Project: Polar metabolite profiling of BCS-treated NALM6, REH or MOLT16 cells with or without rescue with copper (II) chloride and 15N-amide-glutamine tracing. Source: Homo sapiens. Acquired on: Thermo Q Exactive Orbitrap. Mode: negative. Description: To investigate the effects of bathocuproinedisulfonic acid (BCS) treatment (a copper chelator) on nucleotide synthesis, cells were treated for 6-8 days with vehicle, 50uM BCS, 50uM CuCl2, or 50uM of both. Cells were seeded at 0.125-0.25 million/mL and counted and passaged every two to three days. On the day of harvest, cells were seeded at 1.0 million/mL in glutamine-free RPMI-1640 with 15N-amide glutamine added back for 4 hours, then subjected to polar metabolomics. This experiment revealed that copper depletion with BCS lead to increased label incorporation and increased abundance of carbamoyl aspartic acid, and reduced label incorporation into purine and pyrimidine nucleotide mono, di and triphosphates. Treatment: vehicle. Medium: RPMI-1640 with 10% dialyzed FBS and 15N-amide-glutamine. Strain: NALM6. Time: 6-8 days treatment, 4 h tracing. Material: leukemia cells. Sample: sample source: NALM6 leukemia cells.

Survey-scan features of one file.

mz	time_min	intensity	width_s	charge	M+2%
135.947	0.16	3.1e5	14	1	-
95.980	0.16	1.9e5	9	-	-
166.056	0.24	3.3e5	9	-	-
166.056	0.37	3.5e5	8	-	-
121.031	0.55	3.8e5	28	-	-
135.947	0.58	2.8e5	6	-	-
166.056	0.70	3.5e5	19	-	-
95.980	0.76	2.2e5	53	-	-
121.031	0.83	3.8e5	12	-	-
148.053	1.09	1.4e5	9	-	-
166.056	1.12	3.3e5	11	-	-
293.177	1.14	1.3e6	3	1	2
394.977	1.14	2.5e5	3	-	-
444.974	1.14	2.1e5	3	-	-
325.185	1.14	2.1e5	3	1	-
330.981	1.14	2.0e5	3	-	-
311.170	1.14	1.8e5	3	1	-
265.149	1.14	1.7e5	3	1	-
280.984	1.14	1.6e5	3	-	-
494.971	1.14	1.4e5	3	-	-
132.058	1.14	1.5e5	9	-	-
135.947	1.22	2.8e5	9	-	-
121.031	1.30	3.8e5	8	-	-
166.056	1.33	3.6e5	8	-	-
166.056	1.48	3.5e5	6	-	-
135.947	1.53	2.8e5	130	-	-
747.520	1.66	8.9e5	13	1	-
819.520	1.66	4.5e5	10	1	-
773.535	1.66	4.2e5	13	1	-
838.561	1.66	2.0e5	12	1	-
865.504	1.66	1.7e5	10	1	-
745.505	1.66	1.6e5	9	-	-
655.307	1.68	2.2e5	10	1	-
332.175	1.68	1.7e5	13	-	-
788.547	1.69	1.5e6	15	1	15
883.536	1.69	8.6e5	13	1	-
760.515	1.69	7.1e5	15	1	-
812.547	1.69	6.1e5	13	1	19
861.552	1.69	5.6e5	13	1	-
834.530	1.69	4.9e5	12	-	-
